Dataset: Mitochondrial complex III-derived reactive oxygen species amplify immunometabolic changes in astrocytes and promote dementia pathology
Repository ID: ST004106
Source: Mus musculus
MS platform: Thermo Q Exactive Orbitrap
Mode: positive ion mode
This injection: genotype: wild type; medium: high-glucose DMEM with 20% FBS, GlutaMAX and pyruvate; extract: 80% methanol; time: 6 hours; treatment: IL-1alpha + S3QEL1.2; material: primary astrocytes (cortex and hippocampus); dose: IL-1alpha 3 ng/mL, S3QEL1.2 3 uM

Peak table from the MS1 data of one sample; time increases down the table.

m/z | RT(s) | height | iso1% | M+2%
213.094 | 652 | 5.1e4 | - | -
291.118 | 653 | 3.8e5 | - | -
156.070 | 653 | 2.9e5 | - | -
901.152 | 653 | 2.1e5 | - | -
156.082 | 653 | 2.0e5 | - | -
220.064 | 653 | 1.9e5 | - | -
294.040 | 653 | 1.5e5 | - | -
173.021 | 653 | 1.4e5 | - | -
244.078 | 653 | 1.4e5 | - | -
106.056 | 653 | 1.4e5 | - | -
668.157 | 653 | 1.3e5 | - | -
288.118 | 653 | 1.3e5 | - | -
342.072 | 653 | 1.3e5 | - | -
568.184 | 653 | 1.1e5 | - | -
362.132 | 653 | 9.9e4 | - | -
220.118 | 653 | 9.8e4 | - | -
145.061 | 653 | 9.8e4 | - | -
138.055 | 653 | 8.7e4 | - | -
758.567 | 653 | 8.3e4 | - | -
329.091 | 653 | 6.3e4 | - | -
244.118 | 653 | 4.2e4 | - | -
475.083 | 654 | 3.5e5 | - | -
156.083 | 654 | 3.3e5 | - | -
259.113 | 654 | 3.2e5 | - | -
732.553 | 654 | 1.8e5 | - | -
646.174 | 654 | 1.5e5 | - | -
151.048 | 654 | 1.2e5 | - | -
731.605 | 654 | 1.2e5 | - | -
365.057 | 654 | 1.2e5 | - | -
448.165 | 654 | 1.1e5 | - | -
272.171 | 654 | 9.7e4 | - | -
241.154 | 654 | 9.3e4 | - | -
677.125 | 654 | 9.2e4 | - | -
759.635 | 654 | 7.1e4 | - | -
237.196 | 654 | 4.4e4 | - | -
126.066 | 654 | 4.1e4 | - | -
349.117 | 655 | 3.3e5 | - | -
343.075 | 655 | 3.3e5 | - | -
234.077 | 655 | 3.1e5 | - | -
106.055 | 655 | 2.9e5 | - | -
261.144 | 655 | 2.8e5 | - | -
218.150 | 655 | 2.7e5 | - | -
440.174 | 655 | 2.0e5 | - | -
387.051 | 655 | 1.8e5 | - | -
244.093 | 655 | 1.8e5 | - | -
128.032 | 655 | 1.5e5 | - | -
255.043 | 655 | 1.4e5 | - | -
231.064 | 655 | 1.3e5 | - | -
782.568 | 655 | 1.3e5 | 59 | -
360.086 | 655 | 1.2e5 | - | -
142.050 | 655 | 1.1e5 | - | -
160.075 | 655 | 1.0e5 | - | -
244.165 | 655 | 8.4e4 | - | -
789.618 | 655 | 8.1e4 | - | -
234.097 | 655 | 7.8e4 | - | -
246.079 | 655 | 4.3e4 | - | -
190.107 | 656 | 4.6e5 | - | -
157.074 | 656 | 4.6e5 | - | -
272.080 | 656 | 4.3e5 | - | -
170.092 | 656 | 4.0e5 | - | -
734.568 | 656 | 3.7e5 | - | -
72.081 | 656 | 3.4e5 | - | -
146.165 | 656 | 3.2e5 | - | -
184.027 | 656 | 2.9e5 | - | -
184.181 | 656 | 2.9e5 | - | -
810.599 | 656 | 2.5e5 | 55 | -
381.079 | 656 | 2.1e5 | - | -
150.058 | 656 | 1.9e5 | - | -
276.000 | 656 | 1.8e5 | - | -
106.057 | 656 | 1.8e5 | - | -
364.120 | 656 | 1.7e5 | - | -
385.128 | 656 | 1.3e5 | - | -
277.038 | 656 | 1.3e5 | - | -
143.081 | 656 | 1.0e5 | - | -
99.055 | 656 | 9.6e4 | - | -
362.101 | 656 | 9.5e4 | - | -
276.166 | 656 | 9.2e4 | - | -
427.150 | 656 | 8.9e4 | - | -
176.092 | 656 | 8.8e4 | - | -
389.178 | 656 | 8.7e4 | - | -
787.667 | 656 | 7.1e4 | - | -
177.123 | 656 | 3.9e4 | - | -
347.085 | 658 | 4.7e5 | - | -
274.089 | 658 | 4.1e5 | - | -
185.032 | 658 | 3.5e5 | - | -
338.104 | 658 | 3.4e5 | - | -
252.108 | 658 | 2.9e5 | - | -
105.042 | 658 | 2.9e5 | - | -
233.061 | 658 | 2.6e5 | - | -
294.061 | 658 | 2.3e5 | - | -
142.948 | 658 | 2.1e5 | - | -
703.573 | 658 | 1.9e5 | 48 | -
204.086 | 658 | 1.6e5 | - | -
448.117 | 658 | 1.6e5 | - | -
133.097 | 658 | 1.6e5 | - | -
786.599 | 658 | 1.5e5 | 60 | -
378.115 | 658 | 1.5e5 | - | -
191.040 | 658 | 1.5e5 | - | -
115.087 | 658 | 1.4e5 | - | -
97.040 | 658 | 1.3e5 | - | -
178.059 | 658 | 1.0e5 | - | -
400.098 | 658 | 8.1e4 | - | -
165.988 | 658 | 8.0e4 | - | -
152.070 | 658 | 7.9e4 | - | -
470.099 | 658 | 7.8e4 | - | -
158.096 | 658 | 7.6e4 | - | -
167.081 | 658 | 7.1e4 | - | -
127.058 | 658 | 7.1e4 | - | -
358.164 | 658 | 3.5e4 | - | -
260.074 | 659 | 4.4e5 | - | -
113.071 | 659 | 3.9e5 | - | -
177.100 | 659 | 2.4e5 | - | -
788.615 | 659 | 2.2e5 | - | -
425.044 | 659 | 2.0e5 | - | -
813.683 | 659 | 1.7e5 | 71 | -
158.165 | 659 | 1.6e5 | - | -
290.084 | 659 | 1.5e5 | - | -
808.583 | 659 | 1.1e5 | - | -
123.079 | 659 | 1.1e5 | - | -
146.081 | 659 | 8.7e4 | - | -
70.065 | 659 | 8.1e4 | - | -
732.607 | 659 | 7.9e4 | - | -
99.784 | 659 | 4.1e4 | - | -
302.134 | 659 | 3.7e4 | - | -
125.000 | 660 | 4.7e5 | - | -
238.092 | 660 | 3.9e5 | - | -
199.144 | 660 | 3.9e5 | - | -
348.070 | 660 | 3.0e5 | - | -
735.572 | 660 | 2.3e5 | 33 | -
391.284 | 660 | 2.2e5 | - | -
98.984 | 660 | 2.2e5 | - | -
160.060 | 660 | 2.0e5 | - | -
443.093 | 660 | 1.9e5 | - | -
250.051 | 660 | 1.5e5 | - | -
333.079 | 660 | 1.2e5 | - | -
106.086 | 660 | 1.1e5 | - | -
733.556 | 660 | 9.7e4 | - | -
356.156 | 660 | 7.4e4 | - | -
153.066 | 660 | 7.4e4 | - | -
185.165 | 660 | 5.7e4 | - | -
220.082 | 660 | 4.4e4 | - | -
181.162 | 660 | 3.9e4 | - | -
251.069 | 661 | 4.3e5 | - | -
202.180 | 661 | 3.8e5 | - | -
284.032 | 661 | 1.8e5 | - | -
184.047 | 661 | 1.7e5 | - | -
304.032 | 661 | 1.7e5 | - | -
200.103 | 661 | 1.6e5 | - | -
548.171 | 661 | 1.3e5 | - | -
514.177 | 661 | 1.2e5 | - | -
256.092 | 661 | 1.1e5 | - | -
847.182 | 661 | 1.0e5 | - | -
812.611 | 661 | 1.0e5 | - | -
352.124 | 661 | 9.4e4 | - | -
195.088 | 661 | 8.8e4 | - | -
416.127 | 661 | 8.5e4 | - | -
247.166 | 662 | 3.8e5 | - | -
381.150 | 662 | 3.4e5 | - | -
184.100 | 662 | 2.0e5 | - | -
311.085 | 662 | 2.0e5 | - | -
487.098 | 662 | 1.9e5 | - | -
184.096 | 662 | 1.7e5 | - | -
184.042 | 662 | 1.3e5 | - | -
184.059 | 664 | 4.3e5 | - | -
359.168 | 664 | 3.8e5 | - | -
339.142 | 664 | 1.5e5 | - | -
184.107 | 664 | 1.2e5 | - | -
270.148 | 664 | 1.0e5 | - | -
352.112 | 664 | 9.3e4 | - | -
264.014 | 664 | 7.4e4 | - | -
509.080 | 664 | 3.9e4 | - | -
297.588 | 665 | 3.8e5 | - | -
184.054 | 665 | 2.4e5 | - | -
535.121 | 665 | 1.4e5 | - | -
405.094 | 665 | 1.2e5 | - | -
377.150 | 665 | 8.7e4 | - | -
608.110 | 665 | 4.3e4 | - | -
286.590 | 666 | 4.9e5 | - | -
378.124 | 666 | 4.8e5 | 48 | -
184.089 | 666 | 3.3e5 | - | -
347.156 | 666 | 2.9e5 | - | -
572.187 | 666 | 2.3e5 | - | -
100.076 | 666 | 2.2e5 | - | -
531.136 | 666 | 1.6e5 | - | -
578.226 | 666 | 1.5e5 | - | -
424.195 | 666 | 9.6e4 | - | -
98.984 | 667 | 3.6e5 | - | -
86.096 | 667 | 2.1e5 | - | -
379.118 | 667 | 1.6e5 | - | -
166.051 | 667 | 1.5e5 | - | -
176.139 | 667 | 1.3e5 | - | -
441.175 | 667 | 1.2e5 | - | -
592.161 | 667 | 1.1e5 | - | -
301.152 | 667 | 1.1e5 | - | -
80.973 | 667 | 5.5e4 | - | -
163.136 | 667 | 5.2e4 | - | -
542.662 | 667 | 5.1e4 | - | -
268.102 | 668 | 4.6e5 | - | -
696.205 | 668 | 3.7e5 | 31 | -
166.027 | 668 | 3.0e5 | - | -
91.783 | 668 | 2.4e5 | - | -
140.011 | 668 | 2.1e5 | - | -
389.345 | 668 | 1.6e5 | - | -
307.090 | 668 | 1.5e5 | - | -
335.579 | 668 | 1.0e5 | - | -
104.107 | 669 | 4.1e5 | - | -
943.648 | 669 | 1.1e5 | 54 | -
80.049 | 669 | 3.5e4 | - | -
433.113 | 671 | 2.9e5 | - | -
674.222 | 671 | 1.3e5 | - | -
531.666 | 671 | 3.8e4 | - | -
529.112 | 672 | 1.4e5 | - | -
399.074 | 672 | 1.2e5 | - | -
814.686 | 672 | 9.5e4 | - | -
429.103 | 672 | 9.4e4 | - | -
372.318 | 673 | 2.8e5 | - | -
820.220 | 673 | 2.0e5 | - | -
84.064 | 673 | 2.0e5 | - | -
459.184 | 673 | 1.1e5 | - | -
184.009 | 673 | 9.6e4 | - | -
213.142 | 673 | 7.8e4 | - | -
307.100 | 674 | 1.8e5 | - | -
184.095 | 674 | 1.6e5 | - | -
173.092 | 674 | 3.4e4 | - | -
84.044 | 675 | 3.3e5 | - | -
798.240 | 675 | 2.6e5 | 41 | -
218.113 | 675 | 1.2e5 | - | -
463.125 | 675 | 1.2e5 | - | -
133.105 | 675 | 6.8e4 | - | -
768.552 | 675 | 6.7e4 | - | -
128.107 | 675 | 6.1e4 | - | -
161.092 | 675 | 3.9e4 | - | -
233.059 | 677 | 3.7e5 | - | -
561.197 | 677 | 3.6e5 | 24 | -
366.144 | 677 | 2.6e5 | - | -
386.113 | 677 | 1.5e5 | - | -
922.257 | 677 | 1.3e5 | - | -
86.096 | 677 | 1.2e5 | - | -
291.064 | 677 | 1.2e5 | - | -
143.081 | 677 | 5.8e4 | - | -
127.086 | 677 | 5.6e4 | - | -
275.111 | 677 | 3.6e4 | - | -
412.112 | 677 | 3.4e4 | - | -
519.178 | 678 | 2.7e5 | - | -
307.083 | 678 | 2.2e5 | - | -
326.107 | 678 | 2.0e5 | - | -
77.021 | 678 | 2.0e5 | - | -
76.021 | 678 | 1.9e5 | - | -
334.124 | 678 | 9.7e4 | - | -
290.080 | 678 | 8.9e4 | - | -
551.123 | 678 | 8.5e4 | - | -
557.130 | 678 | 8.5e4 | - | -
821.218 | 678 | 8.0e4 | - | -
97.076 | 678 | 7.7e4 | - | -
76.020 | 678 | 7.3e4 | - | -
259.190 | 678 | 5.9e4 | - | -
489.195 | 679 | 3.2e5 | - | -
162.022 | 679 | 1.7e5 | - | -
366.096 | 679 | 8.9e4 | - | -
208.075 | 679 | 8.4e4 | - | -
142.032 | 679 | 6.4e4 | - | -
405.197 | 679 | 5.9e4 | - | -
167.081 | 679 | 5.3e4 | - | -
613.213 | 680 | 4.3e5 | 22 | -
659.138 | 680 | 1.8e5 | - | -
704.577 | 680 | 7.4e4 | - | -
112.087 | 680 | 7.3e4 | - | -
82.048 | 680 | 4.6e4 | - | -
175.082 | 681 | 1.9e5 | - | -
518.129 | 681 | 1.2e5 | - | -
177.087 | 681 | 1.2e5 | - | -
511.177 | 681 | 1.1e5 | - | -
288.118 | 681 | 1.0e5 | - | -
432.174 | 681 | 1.0e5 | - | -
115.095 | 681 | 9.6e4 | - | -
252.107 | 681 | 7.0e4 | - | -
809.588 | 681 | 6.5e4 | - | -
348.090 | 681 | 5.4e4 | - | -
556.191 | 683 | 2.8e5 | 27 | -
635.195 | 683 | 2.1e5 | 23 | -
477.113 | 683 | 1.5e5 | - | -
303.177 | 683 | 8.8e4 | - | -
386.068 | 683 | 7.9e4 | - | -
642.147 | 683 | 6.6e4 | - | -
206.077 | 684 | 4.4e5 | - | -
148.049 | 684 | 2.2e5 | - | -
450.158 | 684 | 9.9e4 | - | -
392.287 | 684 | 6.7e4 | - | -
265.103 | 684 | 6.3e4 | - | -
158.096 | 684 | 6.2e4 | - | -
199.180 | 684 | 6.0e4 | - | -
112.039 | 684 | 5.9e4 | - | -
126.066 | 684 | 5.7e4 | - | -
120.056 | 684 | 5.5e4 | - | -
600.155 | 684 | 5.1e4 | - | -
148.070 | 685 | 3.3e5 | - | -
454.155 | 685 | 1.6e5 | - | -
197.165 | 685 | 1.6e5 | - | -
102.128 | 685 | 1.5e5 | - | -
166.097 | 685 | 1.4e5 | - | -
232.081 | 685 | 1.1e5 | - | -
274.103 | 685 | 9.6e4 | - | -
151.096 | 685 | 8.9e4 | - | -
250.105 | 685 | 8.8e4 | - | -
736.575 | 685 | 7.5e4 | - | -
80.049 | 685 | 7.1e4 | - | -
148.079 | 686 | 4.3e5 | - | -
344.085 | 686 | 2.6e5 | - | -
131.047 | 686 | 1.2e5 | - | -
206.048 | 686 | 1.1e5 | - | -
165.113 | 686 | 8.7e4 | - | -
578.173 | 686 | 8.0e4 | - | -
258.663 | 686 | 7.5e4 | - | -
375.090 | 686 | 7.0e4 | - | -
373.322 | 686 | 6.3e4 | - | -
204.086 | 686 | 3.6e4 | - | -
131.034 | 687 | 3.2e5 | - | -
295.113 | 687 | 2.4e5 | - | -
172.060 | 687 | 2.3e5 | - | -
786.599 | 687 | 1.3e5 | - | -
89.060 | 687 | 8.6e4 | - | -
85.028 | 687 | 7.5e4 | - | -
359.148 | 687 | 7.2e4 | - | -
706.537 | 687 | 6.9e4 | - | -
345.105 | 687 | 6.4e4 | - | -
230.051 | 687 | 3.2e4 | - | -
317.083 | 688 | 3.2e5 | 23 | -
170.042 | 688 | 2.8e5 | - | -
768.122 | 688 | 1.9e5 | 18 | -
226.037 | 688 | 1.7e5 | - | -
811.602 | 688 | 1.4e5 | - | -
275.171 | 688 | 1.4e5 | - | -
287.063 | 688 | 1.4e5 | - | -
157.074 | 688 | 1.1e5 | - | -
353.108 | 688 | 9.5e4 | - | -
252.083 | 688 | 9.0e4 | - | -
789.617 | 688 | 8.6e4 | - | -
218.150 | 688 | 8.0e4 | - | -
293.072 | 688 | 7.2e4 | - | -
352.054 | 690 | 3.7e5 | 16 | -
110.071 | 690 | 2.6e5 | - | -
304.100 | 690 | 2.4e5 | - | -
595.158 | 690 | 2.3e5 | - | -
290.171 | 690 | 2.1e5 | - | -
189.087 | 690 | 1.8e5 | - | -
170.096 | 690 | 1.6e5 | - | -
339.064 | 690 | 1.1e5 | - | -
149.080 | 690 | 8.2e4 | - | -
125.107 | 690 | 6.5e4 | - | -
499.094 | 690 | 6.0e4 | - | -
178.123 | 690 | 3.3e4 | - | -
435.127 | 691 | 4.3e5 | - | -
285.119 | 691 | 2.4e5 | - | -
148.072 | 691 | 2.1e5 | - | -
617.140 | 691 | 1.9e5 | - | -
365.104 | 691 | 1.8e5 | - | -
261.155 | 691 | 1.8e5 | - | -
148.047 | 691 | 1.5e5 | - | -
274.212 | 691 | 1.2e5 | - | -
414.160 | 691 | 1.1e5 | - | -
296.106 | 691 | 1.0e5 | - | -
310.112 | 691 | 9.9e4 | - | -
294.090 | 691 | 9.3e4 | - | -
284.032 | 691 | 9.1e4 | - | -
783.570 | 691 | 8.9e4 | - | -
639.122 | 691 | 8.3e4 | - | -
387.094 | 691 | 8.0e4 | - | -
361.059 | 691 | 7.6e4 | - | -
436.143 | 692 | 1.8e5 | - | -
126.022 | 692 | 1.6e5 | - | -
270.064 | 692 | 1.2e5 | - | -
493.123 | 692 | 1.1e5 | - | -
374.036 | 692 | 9.5e4 | - | -
370.003 | 692 | 8.4e4 | - | -
331.110 | 692 | 7.7e4 | - | -
142.086 | 692 | 6.9e4 | - | -
168.032 | 692 | 6.1e4 | - | -
326.030 | 692 | 5.1e4 | - | -
177.102 | 693 | 3.9e5 | - | -
331.098 | 693 | 3.0e5 | 16 | 16
162.087 | 693 | 1.6e5 | - | -
279.154 | 693 | 1.4e5 | - | -
353.093 | 693 | 1.0e5 | - | -
471.125 | 693 | 8.0e4 | - | -
491.129 | 693 | 7.5e4 | - | -
166.054 | 693 | 5.9e4 | - | -
172.116 | 693 | 5.0e4 | - | -
125.090 | 693 | 4.9e4 | - | -
162.096 | 693 | 4.8e4 | - | -
449.143 | 694 | 4.2e5 | 15 | -
147.113 | 694 | 3.0e5 | - | -
323.144 | 694 | 1.9e5 | - | -
332.038 | 694 | 1.8e5 | - | -
367.123 | 694 | 1.1e5 | - | -
142.948 | 694 | 1.0e5 | - | -
367.109 | 694 | 9.0e4 | - | -
227.060 | 694 | 7.5e4 | - | -
353.080 | 694 | 6.9e4 | - | -
290.070 | 694 | 6.2e4 | - | -
153.066 | 694 | 6.1e4 | - | -
